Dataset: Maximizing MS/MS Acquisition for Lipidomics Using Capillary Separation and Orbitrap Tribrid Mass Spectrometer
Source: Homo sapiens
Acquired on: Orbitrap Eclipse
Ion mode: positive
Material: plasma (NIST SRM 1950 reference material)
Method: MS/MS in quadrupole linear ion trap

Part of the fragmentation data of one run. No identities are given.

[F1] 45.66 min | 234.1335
56.9530 -- 1.00; 179.0621 -- 0.90; 123.1140 -- 0.11; 217.1160 -- 0.09; 95.0860 -- 0.09; 193.1430 -- 0.07; 101.0861 -- 0.07; 109.0920 -- 0.06; 180.0280 -- 0.05; 137.0650 -- 0.04; 161.0511 -- 0.04; 81.0201 -- 0.04; 218.0720 -- 0.04; 175.1310 -- 0.03

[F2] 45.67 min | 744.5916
183.9590 -- 1.00; 603.5250 -- 0.17; 621.6801 -- 0.10; 744.5920 -- 0.10; 539.8410 -- 0.09; 622.0330 -- 0.07; 497.9150 -- 0.07; 469.9141 -- 0.03; 512.9590 -- 0.03; 470.7090 -- 0.03

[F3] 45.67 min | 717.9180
428.8700 -- 1.00; 386.7631 -- 0.77; 523.8730 -- 0.67; 607.8760 -- 0.65; 717.9270 -- 0.64; 512.7310 -- 0.58; 470.8400 -- 0.56; 513.0770 -- 0.56; 581.0560 -- 0.48; 469.9090 -- 0.46; 471.1700 -- 0.43; 516.8600 -- 0.40; 443.9910 -- 0.40; 565.7021 -- 0.39

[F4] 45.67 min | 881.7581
881.7501 -- 1.00; 580.6061 -- 0.15; 579.5911 -- 0.15; 608.5480 -- 0.11; 625.6700 -- 0.07; 599.5811 -- 0.06; 581.5370 -- 0.06; 577.5870 -- 0.05; 305.9001 -- 0.04; 607.6440 -- 0.04; 96.9610 -- 0.03; 603.4940 -- 0.03; 636.6700 -- 0.03; 265.1620 -- 0.03

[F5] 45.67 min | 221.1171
91.0471 -- 1.00; 73.0311 -- 0.96; 92.0400 -- 0.59; 74.0030 -- 0.45; 180.0840 -- 0.14; 57.0270 -- 0.11; 161.9031 -- 0.08; 166.0830 -- 0.07; 96.1220 -- 0.07; 74.9440 -- 0.07; 194.0870 -- 0.05; 95.0570 -- 0.04; 176.1910 -- 0.04; 133.9260 -- 0.04

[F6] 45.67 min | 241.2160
56.9620 -- 1.00; 69.0171 -- 0.77; 82.9980 -- 0.70; 223.1200 -- 0.64; 54.9780 -- 0.63; 97.0890 -- 0.60; 105.0811 -- 0.57; 93.0210 -- 0.47; 71.0771 -- 0.43; 109.0140 -- 0.41; 134.9831 -- 0.39; 158.9731 -- 0.35; 73.0570 -- 0.35; 111.0890 -- 0.34

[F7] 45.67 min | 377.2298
102.1121 -- 1.00; 336.1710 -- 0.39; 185.0830 -- 0.15; 60.0570 -- 0.04; 294.1811 -- 0.04; 105.1010 -- 0.04; 135.0741 -- 0.04; 237.1110 -- 0.03; 100.0970 -- 0.03; 96.9780 -- 0.03; 128.8650 -- 0.03

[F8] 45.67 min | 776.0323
512.8990 -- 1.00; 428.7860 -- 0.76; 718.1830 -- 0.63; 470.8930 -- 0.52; 581.0450 -- 0.51; 544.9711 -- 0.47; 517.0080 -- 0.37; 608.0341 -- 0.30; 544.0891 -- 0.29; 593.9090 -- 0.28; 529.0620 -- 0.25; 485.7490 -- 0.25; 442.7421 -- 0.23; 402.7540 -- 0.23

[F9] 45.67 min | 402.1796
99.0940 -- 1.00; 100.1050 -- 0.39; 225.9881 -- 0.37; 225.0101 -- 0.36; 296.0860 -- 0.32; 240.1250 -- 0.27; 222.0421 -- 0.20; 300.1230 -- 0.17; 239.1081 -- 0.17; 171.1180 -- 0.15; 221.1120 -- 0.13; 149.0880 -- 0.11; 167.0161 -- 0.10; 150.0170 -- 0.07

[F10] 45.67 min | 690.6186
369.2740 -- 1.00; 161.1670 -- 0.14; 147.0910 -- 0.11; 184.1090 -- 0.09; 175.1780 -- 0.08; 81.0361 -- 0.06; 369.6520 -- 0.06; 580.8320 -- 0.05; 133.1251 -- 0.05; 149.0460 -- 0.04; 71.0341 -- 0.04; 215.2331 -- 0.04; 233.2220 -- 0.04; 549.1560 -- 0.04

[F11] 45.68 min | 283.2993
142.0780 -- 1.00; 88.0260 -- 0.35; 54.9540 -- 0.10

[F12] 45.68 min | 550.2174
384.6970 -- 1.00; 426.8330 -- 0.62; 468.8351 -- 0.40; 356.7161 -- 0.27; 510.8670 -- 0.10; 239.0721 -- 0.05; 241.1311 -- 0.05; 383.9480 -- 0.04; 398.8021 -- 0.04; 372.2420 -- 0.04; 497.2071 -- 0.03; 239.8820 -- 0.03

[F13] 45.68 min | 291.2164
120.9840 -- 1.00; 56.9351 -- 0.49; 197.0121 -- 0.49; 105.0181 -- 0.28; 94.9920 -- 0.22; 212.9420 -- 0.19; 58.9300 -- 0.18; 109.0450 -- 0.15; 272.9930 -- 0.13; 135.1610 -- 0.13; 248.9800 -- 0.11; 231.0510 -- 0.11; 97.0191 -- 0.09; 243.0631 -- 0.09

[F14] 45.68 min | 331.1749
99.0100 -- 1.00; 331.1740 -- 0.37; 228.8930 -- 0.21; 270.9901 -- 0.10; 57.0220 -- 0.10; 54.9530 -- 0.09; 313.1750 -- 0.07; 108.0091 -- 0.07; 81.0390 -- 0.07; 73.0030 -- 0.07; 177.1780 -- 0.06; 91.9751 -- 0.06; 108.9701 -- 0.06; 116.9760 -- 0.05

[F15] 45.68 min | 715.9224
510.8990 -- 1.00; 384.7671 -- 0.84; 426.8300 -- 0.84; 468.8290 -- 0.71; 542.9430 -- 0.53; 578.8750 -- 0.51; 605.9901 -- 0.47; 514.8521 -- 0.42; 441.8220 -- 0.40; 483.9080 -- 0.35; 565.0160 -- 0.25; 399.8880 -- 0.21; 591.8860 -- 0.20; 356.9920 -- 0.19

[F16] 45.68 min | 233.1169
56.9711 -- 1.00; 177.0580 -- 0.45; 145.0190 -- 0.37; 191.1071 -- 0.29; 178.1031 -- 0.26; 215.0800 -- 0.25; 95.0010 -- 0.25; 107.1011 -- 0.24; 58.9930 -- 0.24; 187.1521 -- 0.22; 217.0641 -- 0.22; 105.0761 -- 0.21; 135.0661 -- 0.21; 68.9890 -- 0.19

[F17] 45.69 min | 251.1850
59.0140 -- 1.00; 235.2301 -- 0.62; 56.9320 -- 0.48; 196.1120 -- 0.41; 234.1340 -- 0.31; 59.9520 -- 0.30; 100.9221 -- 0.30; 224.2520 -- 0.21; 149.9821 -- 0.15; 175.0821 -- 0.15; 191.0470 -- 0.13; 206.0250 -- 0.12; 163.1340 -- 0.12; 95.0230 -- 0.12

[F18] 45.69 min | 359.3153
99.0411 -- 1.00; 100.0720 -- 0.37; 270.1640 -- 0.14; 81.0190 -- 0.10; 54.9400 -- 0.08; 56.9630 -- 0.07; 341.1610 -- 0.06; 85.0080 -- 0.06; 71.0920 -- 0.06; 149.0251 -- 0.05; 94.9850 -- 0.04; 109.1501 -- 0.04; 269.1780 -- 0.04; 226.0590 -- 0.04

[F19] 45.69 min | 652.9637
556.0580 -- 1.00; 528.9970 -- 0.41; 513.8831 -- 0.41; 471.6720 -- 0.22; 486.7761 -- 0.21; 587.7790 -- 0.21; 504.8300 -- 0.18; 387.9430 -- 0.18; 472.0540 -- 0.16; 555.4741 -- 0.14; 358.8010 -- 0.14; 402.7180 -- 0.14; 429.8391 -- 0.14; 429.0340 -- 0.13

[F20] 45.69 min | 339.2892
83.0650 -- 1.00; 97.0160 -- 0.95; 57.0111 -- 0.84; 111.0921 -- 0.62; 81.0410 -- 0.61; 95.0311 -- 0.60; 71.0161 -- 0.56; 322.2290 -- 0.55; 304.3101 -- 0.53; 135.0431 -- 0.48; 98.0950 -- 0.39; 85.1171 -- 0.37; 109.1070 -- 0.34; 114.0920 -- 0.33

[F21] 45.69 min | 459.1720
225.9861 -- 1.00; 224.9970 -- 0.90; 299.9691 -- 0.82; 239.0270 -- 0.74; 299.1230 -- 0.68; 167.0311 -- 0.65; 383.3391 -- 0.64; 221.0630 -- 0.64; 149.0600 -- 0.62; 159.0101 -- 0.50; 222.1510 -- 0.41; 240.0540 -- 0.39; 150.0030 -- 0.38; 91.0100 -- 0.37

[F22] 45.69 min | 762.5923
184.0470 -- 1.00; 185.0291 -- 0.26; 185.9710 -- 0.12; 86.1230 -- 0.03

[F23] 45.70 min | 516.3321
102.1220 -- 1.00; 119.1000 -- 0.20; 85.0420 -- 0.10; 355.3840 -- 0.09; 89.1140 -- 0.07; 327.3830 -- 0.05; 415.2260 -- 0.04; 135.0410 -- 0.04

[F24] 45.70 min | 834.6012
184.0110 -- 1.00; 651.6061 -- 0.11; 86.0910 -- 0.06; 775.5860 -- 0.04

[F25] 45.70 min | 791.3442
184.0511 -- 1.00; 315.2340 -- 0.62; 314.2740 -- 0.27; 775.3340 -- 0.18; 102.0260 -- 0.11; 147.0591 -- 0.06; 85.9910 -- 0.05; 315.6971 -- 0.05; 518.6590 -- 0.04; 485.5000 -- 0.04; 483.4071 -- 0.04; 533.5200 -- 0.03; 135.0290 -- 0.03; 733.4861 -- 0.03

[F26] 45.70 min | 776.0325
513.8290 -- 1.00; 718.9941 -- 0.93; 428.7901 -- 0.68; 581.9120 -- 0.64; 594.8990 -- 0.55; 429.6890 -- 0.54; 471.9960 -- 0.50; 517.8911 -- 0.49; 545.7111 -- 0.47; 486.8210 -- 0.46; 87.9530 -- 0.44; 512.8851 -- 0.43; 609.0600 -- 0.43; 566.8931 -- 0.33

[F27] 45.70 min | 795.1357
102.1360 -- 1.00; 184.1011 -- 0.53; 551.9810 -- 0.13; 584.0300 -- 0.13; 735.0681 -- 0.09; 612.2451 -- 0.08; 356.7160 -- 0.08; 426.1750 -- 0.08; 292.3101 -- 0.07; 633.9110 -- 0.07; 412.6510 -- 0.07; 721.1890 -- 0.06; 734.3420 -- 0.06; 469.5480 -- 0.06

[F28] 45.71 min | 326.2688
241.9731 -- 1.00; 58.9550 -- 0.33; 88.0800 -- 0.19; 183.0721 -- 0.12; 283.9560 -- 0.10; 71.0090 -- 0.09; 117.0760 -- 0.09; 266.0500 -- 0.06; 225.9791 -- 0.06; 198.0841 -- 0.05; 86.0920 -- 0.04; 73.9831 -- 0.04; 165.1020 -- 0.04; 147.0280 -- 0.04

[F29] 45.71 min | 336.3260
148.9490 -- 1.00; 301.3070 -- 0.80; 95.1000 -- 0.57; 71.0220 -- 0.56; 137.0540 -- 0.55; 109.1420 -- 0.54; 317.9650 -- 0.51; 319.3811 -- 0.50; 150.0260 -- 0.49; 83.1060 -- 0.49; 123.1130 -- 0.44; 68.9880 -- 0.43; 308.2140 -- 0.43; 97.0040 -- 0.42

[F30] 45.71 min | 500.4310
74.0360 -- 1.00; 159.0150 -- 0.17; 102.1150 -- 0.12; 476.5591 -- 0.07; 400.9590 -- 0.06; 376.1150 -- 0.05; 318.9410 -- 0.04; 204.1311 -- 0.04; 299.2180 -- 0.04; 422.9531 -- 0.04; 202.9190 -- 0.03; 265.0431 -- 0.03; 448.2580 -- 0.03; 430.3740 -- 0.03

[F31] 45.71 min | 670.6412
369.2420 -- 1.00; 370.2600 -- 0.90; 523.5731 -- 0.25; 101.9881 -- 0.24; 369.6860 -- 0.21; 371.2930 -- 0.19; 301.1580 -- 0.16; 147.0950 -- 0.16; 81.0421 -- 0.16; 123.0040 -- 0.14; 171.0811 -- 0.13; 335.9620 -- 0.13; 150.1090 -- 0.13; 398.7581 -- 0.12

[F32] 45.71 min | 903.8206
604.5480 -- 1.00; 603.5610 -- 0.39; 602.5081 -- 0.14; 606.5881 -- 0.12; 605.5550 -- 0.10; 109.1180 -- 0.08; 95.0830 -- 0.07; 601.4680 -- 0.07; 97.0920 -- 0.07; 266.2330 -- 0.06; 80.9351 -- 0.06; 111.1320 -- 0.05; 265.2710 -- 0.05; 603.9390 -- 0.05

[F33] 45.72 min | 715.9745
384.7470 -- 1.00; 510.9771 -- 0.87; 426.8510 -- 0.81; 578.9770 -- 0.72; 468.9170 -- 0.57; 606.0060 -- 0.54; 514.7811 -- 0.50; 483.8311 -- 0.48; 542.8760 -- 0.47; 441.8310 -- 0.38; 356.8480 -- 0.30; 399.7510 -- 0.21; 591.9360 -- 0.15; 398.8460 -- 0.14

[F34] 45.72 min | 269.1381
99.1060 -- 1.00; 56.9830 -- 0.64; 100.0091 -- 0.49; 54.9631 -- 0.44; 71.0661 -- 0.36; 158.0740 -- 0.31; 227.9130 -- 0.18; 69.0841 -- 0.18; 55.9400 -- 0.13; 207.1670 -- 0.10; 210.1351 -- 0.10; 85.0231 -- 0.10; 252.2091 -- 0.09; 197.0551 -- 0.09

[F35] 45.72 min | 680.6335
551.2870 -- 1.00; 607.4000 -- 0.68; 495.2380 -- 0.67; 312.3000 -- 0.47; 662.4850 -- 0.43; 556.8750 -- 0.38; 514.8990 -- 0.38; 472.8221 -- 0.29; 663.5300 -- 0.27; 663.1920 -- 0.24; 388.9871 -- 0.23; 551.6600 -- 0.22; 529.9760 -- 0.19; 383.2870 -- 0.14

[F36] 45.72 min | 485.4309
58.9850 -- 1.00; 102.1420 -- 0.57; 401.8521 -- 0.24; 202.1360 -- 0.10; 373.9501 -- 0.10; 373.2230 -- 0.09; 357.6691 -- 0.08; 429.2371 -- 0.08; 85.0720 -- 0.06; 201.8300 -- 0.06; 184.0571 -- 0.06; 324.2550 -- 0.05; 123.1070 -- 0.05; 100.9681 -- 0.05

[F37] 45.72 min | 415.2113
119.0581 -- 1.00; 120.0711 -- 0.60; 345.9950 -- 0.29; 72.9690 -- 0.15; 74.0341 -- 0.13; 102.1330 -- 0.12; 91.0740 -- 0.10; 88.1140 -- 0.09; 123.0621 -- 0.09; 85.1060 -- 0.07; 70.9190 -- 0.07; 111.0701 -- 0.06; 215.9980 -- 0.06; 344.9840 -- 0.06

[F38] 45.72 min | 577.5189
95.0640 -- 1.00; 109.0760 -- 0.70; 83.0441 -- 0.68; 81.0591 -- 0.64; 71.0360 -- 0.62; 239.1940 -- 0.57; 68.9800 -- 0.55; 97.0010 -- 0.48; 121.0520 -- 0.42; 123.1111 -- 0.40; 67.0030 -- 0.36; 111.1190 -- 0.30; 135.0381 -- 0.26; 247.1951 -- 0.16

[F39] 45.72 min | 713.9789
508.9781 -- 1.00; 382.7791 -- 0.92; 424.8640 -- 0.88; 466.8600 -- 0.72; 576.9691 -- 0.70; 481.7901 -- 0.51; 512.8990 -- 0.48; 354.8020 -- 0.45; 603.9421 -- 0.42; 540.8370 -- 0.35; 439.7510 -- 0.25; 589.9710 -- 0.24; 397.6730 -- 0.23; 561.9451 -- 0.18

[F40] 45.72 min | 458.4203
127.0960 -- 1.00; 308.3300 -- 0.65; 203.0820 -- 0.32; 181.0201 -- 0.19; 217.2220 -- 0.13; 74.0681 -- 0.12; 71.0620 -- 0.12; 199.2550 -- 0.10; 358.7580 -- 0.10; 185.0190 -- 0.09; 149.0400 -- 0.08; 125.0550 -- 0.08; 405.3320 -- 0.08; 216.0680 -- 0.06

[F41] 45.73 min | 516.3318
102.1021 -- 1.00; 225.0410 -- 0.62; 239.0710 -- 0.49; 221.0521 -- 0.39; 103.1140 -- 0.18; 284.7711 -- 0.18; 123.1660 -- 0.17; 356.2861 -- 0.16; 88.0571 -- 0.13; 294.9890 -- 0.11; 295.3150 -- 0.09; 73.0220 -- 0.09; 56.9860 -- 0.07; 358.6851 -- 0.07

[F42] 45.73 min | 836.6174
184.0911 -- 1.00; 778.7151 -- 0.22; 654.6260 -- 0.20; 185.0430 -- 0.15; 86.0750 -- 0.09; 564.5200 -- 0.09; 538.3821 -- 0.06; 654.9540 -- 0.04; 186.1160 -- 0.04; 563.4310 -- 0.03; 550.1660 -- 0.03

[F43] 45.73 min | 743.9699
620.8181 -- 1.00; 538.9020 -- 0.81; 511.9341 -- 0.70; 496.8140 -- 0.42; 743.9650 -- 0.42; 454.7580 -- 0.38; 412.8510 -- 0.34; 469.6631 -- 0.25; 427.7141 -- 0.23; 384.7020 -- 0.16; 525.9210 -- 0.14; 539.4720 -- 0.14; 426.7790 -- 0.12; 483.8380 -- 0.12

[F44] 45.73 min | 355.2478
284.9641 -- 1.00; 72.9751 -- 0.63; 91.0280 -- 0.57; 249.1700 -- 0.26; 57.0140 -- 0.25; 268.8890 -- 0.19; 267.1720 -- 0.17; 165.0720 -- 0.08; 95.0150 -- 0.07; 147.1101 -- 0.07; 231.0510 -- 0.06; 123.0400 -- 0.06; 277.2180 -- 0.05; 81.1061 -- 0.05

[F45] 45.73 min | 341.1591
99.0220 -- 1.00; 73.0071 -- 0.59; 91.0891 -- 0.59; 325.0440 -- 0.23; 54.9491 -- 0.21; 56.9580 -- 0.13; 85.0540 -- 0.07; 81.1140 -- 0.07; 122.9570 -- 0.04; 74.9740 -- 0.03

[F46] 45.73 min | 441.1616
99.0440 -- 1.00; 352.0970 -- 0.34; 356.8090 -- 0.21; 370.9020 -- 0.14; 381.3620 -- 0.06; 158.9541 -- 0.05; 102.0701 -- 0.05; 398.4900 -- 0.03

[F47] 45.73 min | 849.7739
576.5801 -- 1.00; 550.5190 -- 0.73; 578.5590 -- 0.38; 549.4530 -- 0.34; 551.5350 -- 0.33; 575.4760 -- 0.30; 552.4910 -- 0.26; 184.0490 -- 0.23; 577.3951 -- 0.15; 81.0590 -- 0.12; 95.1270 -- 0.10; 604.5530 -- 0.10; 575.8330 -- 0.09; 83.0570 -- 0.09

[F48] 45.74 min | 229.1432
100.0611 -- 1.00; 69.0241 -- 0.17; 113.9921 -- 0.11; 88.0641 -- 0.07; 115.0300 -- 0.07; 54.9841 -- 0.05; 108.0160 -- 0.04; 151.0211 -- 0.04; 83.0860 -- 0.04

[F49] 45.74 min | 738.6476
184.0961 -- 1.00; 184.9901 -- 0.16; 88.0750 -- 0.05; 556.3970 -- 0.04; 721.7420 -- 0.04

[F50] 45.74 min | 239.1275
221.1280 -- 1.00; 91.0360 -- 0.58; 73.0161 -- 0.48; 88.9950 -- 0.46; 56.9981 -- 0.43; 104.9801 -- 0.29; 95.0891 -- 0.21; 68.9810 -- 0.18; 123.0580 -- 0.18; 132.9570 -- 0.17; 162.9870 -- 0.16; 118.9790 -- 0.15; 71.0840 -- 0.13; 109.1360 -- 0.12

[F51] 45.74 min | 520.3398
102.1261 -- 1.00; 184.0350 -- 0.92; 104.0851 -- 0.64; 502.4561 -- 0.14; 88.0760 -- 0.13; 282.1110 -- 0.09; 383.2880 -- 0.09; 300.0101 -- 0.07; 298.9160 -- 0.06; 502.0840 -- 0.05; 85.9861 -- 0.05; 149.0101 -- 0.04; 355.0171 -- 0.04; 71.0741 -- 0.04

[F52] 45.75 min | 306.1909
99.0340 -- 1.00; 88.0950 -- 0.67; 288.2650 -- 0.11; 73.0140 -- 0.08; 54.9060 -- 0.07; 271.1540 -- 0.07; 58.9971 -- 0.07; 165.0140 -- 0.05; 250.0591 -- 0.05; 289.0760 -- 0.05; 112.8900 -- 0.05; 142.0470 -- 0.05; 226.9400 -- 0.04; 260.0350 -- 0.04

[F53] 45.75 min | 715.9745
386.8030 -- 1.00; 523.9140 -- 0.98; 470.7550 -- 0.94; 428.7940 -- 0.94; 580.8750 -- 0.80; 512.7330 -- 0.69; 485.8061 -- 0.58; 484.8530 -- 0.54; 607.9951 -- 0.50; 384.8010 -- 0.49; 513.0340 -- 0.47; 544.8110 -- 0.46; 402.8520 -- 0.33; 516.8590 -- 0.31

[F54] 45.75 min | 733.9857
184.1931 -- 1.00; 102.1060 -- 0.65; 510.8190 -- 0.47; 426.7131 -- 0.38; 468.7090 -- 0.37; 537.0850 -- 0.36; 715.8810 -- 0.33; 469.1001 -- 0.32; 605.9740 -- 0.30; 579.0311 -- 0.26; 381.7791 -- 0.26; 483.8340 -- 0.22; 551.0490 -- 0.22; 514.7700 -- 0.21

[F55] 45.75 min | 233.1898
56.9070 -- 1.00; 177.0200 -- 0.51; 58.9570 -- 0.38; 105.0160 -- 0.36; 108.9970 -- 0.33; 135.0370 -- 0.27; 83.0201 -- 0.25; 95.0760 -- 0.25; 173.1750 -- 0.24; 215.1520 -- 0.23; 177.9990 -- 0.23; 163.0940 -- 0.23; 159.0880 -- 0.23; 121.1530 -- 0.22

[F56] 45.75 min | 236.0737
219.0770 -- 1.00; 180.0590 -- 0.53; 56.9561 -- 0.51; 141.0020 -- 0.40; 95.0020 -- 0.35; 102.0700 -- 0.19; 179.0990 -- 0.18; 57.9640 -- 0.16; 103.9930 -- 0.14; 77.0550 -- 0.11; 133.1150 -- 0.08; 105.1281 -- 0.07; 58.9691 -- 0.06; 138.0120 -- 0.06

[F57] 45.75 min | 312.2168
240.0400 -- 1.00; 222.0670 -- 0.79; 56.9131 -- 0.66; 249.2421 -- 0.58; 221.1040 -- 0.41; 239.1320 -- 0.36; 267.1801 -- 0.33; 224.9650 -- 0.31; 225.9210 -- 0.28; 91.0210 -- 0.20; 149.0151 -- 0.19; 165.1260 -- 0.19; 193.1281 -- 0.16; 231.1241 -- 0.15

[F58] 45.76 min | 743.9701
621.9180 -- 1.00; 540.0840 -- 0.87; 184.0721 -- 0.86; 512.7010 -- 0.63; 455.7331 -- 0.51; 428.7671 -- 0.44; 498.1411 -- 0.41; 469.9871 -- 0.30; 497.7081 -- 0.29; 579.8060 -- 0.25; 513.0920 -- 0.24; 413.6740 -- 0.21; 526.8950 -- 0.17; 539.0660 -- 0.15

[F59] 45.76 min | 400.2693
249.1340 -- 1.00; 267.1340 -- 0.88; 277.1870 -- 0.84; 56.9050 -- 0.60; 295.1941 -- 0.49; 100.9570 -- 0.39; 199.0870 -- 0.35; 71.0780 -- 0.32; 221.0771 -- 0.30; 111.0571 -- 0.29; 102.1380 -- 0.25; 165.1711 -- 0.22; 239.1441 -- 0.22; 85.0080 -- 0.19

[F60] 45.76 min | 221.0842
148.9890 -- 1.00; 72.9840 -- 0.24; 91.0400 -- 0.21; 93.0240 -- 0.15; 177.0720 -- 0.12; 74.9300 -- 0.10; 121.1490 -- 0.05; 95.0981 -- 0.05; 209.0040 -- 0.04; 107.0090 -- 0.04; 44.9070 -- 0.04; 109.0200 -- 0.04; 56.9380 -- 0.04; 92.0730 -- 0.04
